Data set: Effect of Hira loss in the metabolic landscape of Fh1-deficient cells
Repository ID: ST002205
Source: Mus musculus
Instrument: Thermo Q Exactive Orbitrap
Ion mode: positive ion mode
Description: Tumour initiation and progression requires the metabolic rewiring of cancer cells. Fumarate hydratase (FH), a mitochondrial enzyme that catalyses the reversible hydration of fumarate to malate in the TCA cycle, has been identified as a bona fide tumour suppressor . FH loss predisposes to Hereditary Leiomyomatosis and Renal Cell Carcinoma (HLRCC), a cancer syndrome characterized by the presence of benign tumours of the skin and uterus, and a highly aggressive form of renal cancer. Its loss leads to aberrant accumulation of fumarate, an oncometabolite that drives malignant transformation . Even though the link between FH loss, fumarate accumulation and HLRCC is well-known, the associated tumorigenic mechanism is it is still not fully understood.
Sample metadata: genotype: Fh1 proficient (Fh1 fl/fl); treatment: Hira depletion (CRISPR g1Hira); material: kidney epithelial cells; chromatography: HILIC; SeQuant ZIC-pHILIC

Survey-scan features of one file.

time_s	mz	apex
17	101.071	1.4e7
35	104.071	3.8e6
35	95.060	3.8e6
53	95.060	4.2e6
55	101.071	1.6e7
55	74.097	4.8e6
56	104.071	4.6e6
57	143.081	5.0e6
60	74.097	4.0e6
60	95.060	3.9e6
64	143.081	5.6e6
64	125.071	2.8e6
69	74.097	3.2e6
70	104.071	4.1e6
75	520.354	3.8e6
76	492.323	3.6e6
77	674.462	7.2e6
78	391.284	1.9e8
78	436.342	3.6e7
78	149.023	2.2e7
78	190.050	5.6e6
79	81.393	3.2e6
80	808.583	2.0e7
80	806.568	1.2e7
80	780.552	9.0e6
80	832.584	5.2e6
80	834.599	5.1e6
80	792.586	4.6e6
80	772.583	3.2e6
80	728.522	2.9e6
82	732.552	9.1e7
82	758.568	6.8e7
82	730.537	3.5e7
82	782.568	2.3e7
82	704.522	2.1e7
82	784.583	1.8e7
82	756.553	1.3e7
82	810.598	1.3e7
82	794.603	5.8e6
82	754.537	4.2e6
82	766.572	4.0e6
82	744.552	3.8e6
82	742.573	3.3e6
82	458.347	3.0e6
83	760.583	4.7e7
83	786.599	2.9e7
83	718.573	1.2e7
83	744.589	8.6e6
83	768.588	6.9e6
83	746.567	4.9e6
83	716.557	4.4e6
83	434.383	4.0e6
83	770.603	3.8e6
83	718.537	3.6e6
84	706.537	9.3e6
84	279.159	8.2e6
84	408.368	7.5e6
84	701.558	5.0e6
84	704.576	4.5e6
84	391.341	3.5e6
84	436.399	2.9e6
85	414.284	6.1e7
85	397.258	1.7e7
85	442.316	6.4e6
86	285.133	5.8e6
86	267.122	3.8e6
87	341.195	1.5e7
87	703.574	9.1e6
88	183.078	1.1e7
88	524.371	7.9e6
88	746.604	5.8e6
88	431.094	3.5e6
90	496.339	1.4e7
90	522.355	7.2e6
90	207.159	5.5e6
92	371.326	3.6e6
93	343.295	1.6e7
93	344.227	3.4e6
94	190.089	1.4e7
94	239.148	7.1e6
94	193.143	5.6e6
94	315.264	3.0e6
94	239.139	2.9e6
95	176.074	5.1e7
95	162.058	4.6e7
95	247.166	5.8e6
95	195.123	3.9e6
97	185.097	3.5e7
97	110.065	1.4e7
97	104.070	1.2e7
97	112.087	5.6e6
97	146.165	3.7e6
98	171.113	3.8e7
98	315.174	3.1e6
100	104.070	1.2e7
100	186.123	4.8e6
101	220.118	6.5e7
102	232.154	2.3e7
102	273.090	7.9e6
102	146.027	3.9e6
102	125.071	3.0e6
102	369.351	3.0e6
105	213.098	3.2e7
105	198.087	6.2e6
105	146.165	5.2e6
105	114.091	4.1e6
108	212.095	4.4e8
108	214.090	1.9e7
108	101.071	1.9e7
108	234.077	1.1e7
108	194.084	1.0e7
108	112.087	8.9e6
109	95.060	5.9e6
109	423.182	5.8e6
110	146.165	6.0e6
110	218.138	4.4e6
110	212.084	2.9e6
112	104.070	8.9e6
113	445.164	5.1e6
115	326.378	3.0e6
119	112.087	5.3e6
119	185.128	4.8e6
130	123.055	1.9e7
151	166.097	1.2e7
151	143.081	9.1e6
151	189.113	7.6e6
151	400.244	3.3e6
154	101.071	6.6e6
154	496.339	5.6e6
154	343.295	4.9e6
154	225.134	4.6e6
155	123.055	1.2e8
155	185.097	5.5e7
155	326.378	5.3e7
155	124.087	3.9e7
155	298.097	3.8e7
155	118.086	3.0e7
155	110.065	2.0e7
155	355.063	2.0e7
155	247.166	1.7e7
155	125.071	1.4e7
155	176.074	1.1e7
155	229.154	7.7e6
155	189.123	7.5e6
155	228.123	7.2e6
155	148.043	6.4e6
155	239.139	6.3e6
155	187.108	5.6e6
155	210.079	4.3e6
155	134.081	4.3e6
155	167.093	3.7e6
155	102.074	3.4e6
155	176.038	3.4e6
155	262.143	3.3e6
155	380.173	3.3e6
155	284.294	2.9e6
155	202.180	2.8e6
156	146.027	1.6e7
156	332.331	1.6e7
156	83.060	1.2e7
156	104.071	8.0e6
157	95.060	4.7e6
157	271.074	3.6e6
157	168.066	3.3e6
158	170.081	4.2e8
158	152.071	2.7e7
158	304.299	2.2e7
158	118.123	5.9e6
158	150.112	5.5e6
158	134.060	3.5e6
159	74.097	2.8e6
164	232.154	5.1e7
170	120.081	3.5e6
173	220.118	1.0e8
173	112.087	9.3e6
173	242.100	6.0e6
173	95.060	5.7e6
175	150.112	3.6e6
184	166.097	6.4e6
185	198.087	1.7e7
189	136.062	8.4e6
190	210.134	1.9e7
190	130.050	3.6e6
191	218.138	1.3e7
191	112.087	5.0e6
193	83.060	7.2e6
193	132.102	2.9e6
197	114.066	2.1e8
197	227.125	1.5e7
197	325.154	1.4e7
197	115.069	1.2e7
197	124.087	5.7e6
197	125.071	2.9e6
201	104.071	4.6e6
203	132.102	1.0e7
204	118.065	3.3e6
205	114.055	5.1e6
206	103.054	5.1e6
207	234.077	7.6e6
207	83.060	7.5e6
